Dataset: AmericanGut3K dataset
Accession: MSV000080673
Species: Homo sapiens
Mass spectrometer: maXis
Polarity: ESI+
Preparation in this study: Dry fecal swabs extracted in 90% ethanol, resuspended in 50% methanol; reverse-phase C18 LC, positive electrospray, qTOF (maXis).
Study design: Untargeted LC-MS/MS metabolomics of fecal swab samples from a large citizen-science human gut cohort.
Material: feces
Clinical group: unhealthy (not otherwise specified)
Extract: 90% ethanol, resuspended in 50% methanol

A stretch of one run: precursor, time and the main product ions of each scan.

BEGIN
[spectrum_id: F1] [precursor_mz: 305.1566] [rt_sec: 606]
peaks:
• 91.0529/18
• 104.0101/5
• 147.0200/5
• 156.9677/6
• 168.0100/6
• 170.0319/9
• 190.0161/12
• 190.0416/7
• 191.0294/8
• 212.2429/25
• 230.9497/9
• 246.1815/6
• 248.1325/7
• 258.0135/5
• 259.1607/7
• 303.1432/13
• 303.3066/5
• 305.1564/100
END

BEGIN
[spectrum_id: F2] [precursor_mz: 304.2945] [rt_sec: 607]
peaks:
• 87.9772/21
• 91.0556/31
• 104.0096/39
• 147.0137/24
• 168.0349/42
• 169.0252/19
• 173.9467/38
• 190.0251/100
• 212.2419/67
• 213.2374/32
• 215.1599/19
• 247.0875/27
• 258.0042/46
• 302.3139/37
END

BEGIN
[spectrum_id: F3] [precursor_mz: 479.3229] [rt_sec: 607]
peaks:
• 98.9798/4
• 124.9378/10
• 133.0770/1
• 141.0710/1
• 158.9575/1
• 184.8897/1
• 230.0042/1
• 268.1703/1
• 272.7249/1
• 276.1832/2
• 294.9966/1
• 311.1324/9
• 312.1412/2
• 313.1421/2
• 363.1725/1
• 376.1502/1
• 435.3614/3
• 459.3489/1
• 472.8893/1
• 476.3675/2
• 477.1961/1
• 479.3231/100
END

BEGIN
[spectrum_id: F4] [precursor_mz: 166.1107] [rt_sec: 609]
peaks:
• 83.0589/6
• 84.0441/7
• 111.0952/3
• 123.0768/3
• 123.1097/5
• 124.0856/100
• 125.0696/9
• 125.0861/12
• 148.0817/5
END

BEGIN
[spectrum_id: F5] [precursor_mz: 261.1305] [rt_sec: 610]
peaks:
• 80.9354/5
• 177.0948/5
• 192.1398/7
• 233.1675/7
• 261.1314/100
END

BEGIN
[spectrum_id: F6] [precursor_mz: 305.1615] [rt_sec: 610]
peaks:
• 104.0011/48
• 155.9599/42
• 167.0775/54
• 168.0406/85
• 170.0305/40
• 190.0262/48
• 191.0198/40
• 212.2322/100
• 258.0051/52
• 303.1493/44
• 303.2319/63
END

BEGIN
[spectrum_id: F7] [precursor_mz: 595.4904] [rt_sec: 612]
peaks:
• 90.9737/6
• 104.0065/6
• 164.0035/7
• 165.0876/6
• 166.0815/7
• 226.9498/18
• 264.2712/6
• 312.3260/8
• 319.2285/8
• 358.9656/7
• 362.9209/6
• 430.9078/6
• 471.3041/9
• 524.9865/6
• 537.3570/7
• 554.9694/7
• 578.5473/7
• 578.5876/8
• 592.4229/16
• 593.2883/7
• 593.3998/7
• 595.4925/100
END

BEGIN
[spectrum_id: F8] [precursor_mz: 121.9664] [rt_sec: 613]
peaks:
• 80.0486/10
• 81.0723/15
• 94.0653/16
• 121.9633/100
END

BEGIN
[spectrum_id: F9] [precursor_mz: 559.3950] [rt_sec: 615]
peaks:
• 87.0419/76
• 89.0579/46
• 113.8531/54
• 124.0855/100
• 124.1157/49
• 126.0628/80
• 127.0624/73
• 145.0838/54
• 226.9480/51
• 266.2878/68
• 313.1910/51
• 399.2291/66
• 401.2057/49
• 421.0256/41
• 469.3267/63
• 483.2943/73
• 490.2182/54
• 497.3052/73
• 515.3109/78
• 540.4132/41
• 557.3966/61
• 557.4722/78
END

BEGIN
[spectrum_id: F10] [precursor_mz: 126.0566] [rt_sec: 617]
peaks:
• 84.0529/76
• 108.0661/100
• 124.0878/58
END

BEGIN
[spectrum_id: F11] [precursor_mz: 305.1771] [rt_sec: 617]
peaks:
• 87.9641/30
• 104.9978/26
• 151.0086/48
• 159.0119/28
• 168.0357/60
• 170.0337/23
• 190.0182/46
• 193.9874/31
• 212.2336/100
• 237.0538/20
• 260.9454/29
• 303.1374/25
• 303.2928/29
END

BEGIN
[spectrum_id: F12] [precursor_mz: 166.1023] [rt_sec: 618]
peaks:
• 83.0620/7
• 122.0817/3
• 123.0796/4
• 124.0865/100
• 125.0698/6
• 125.0877/4
• 148.0915/5
END
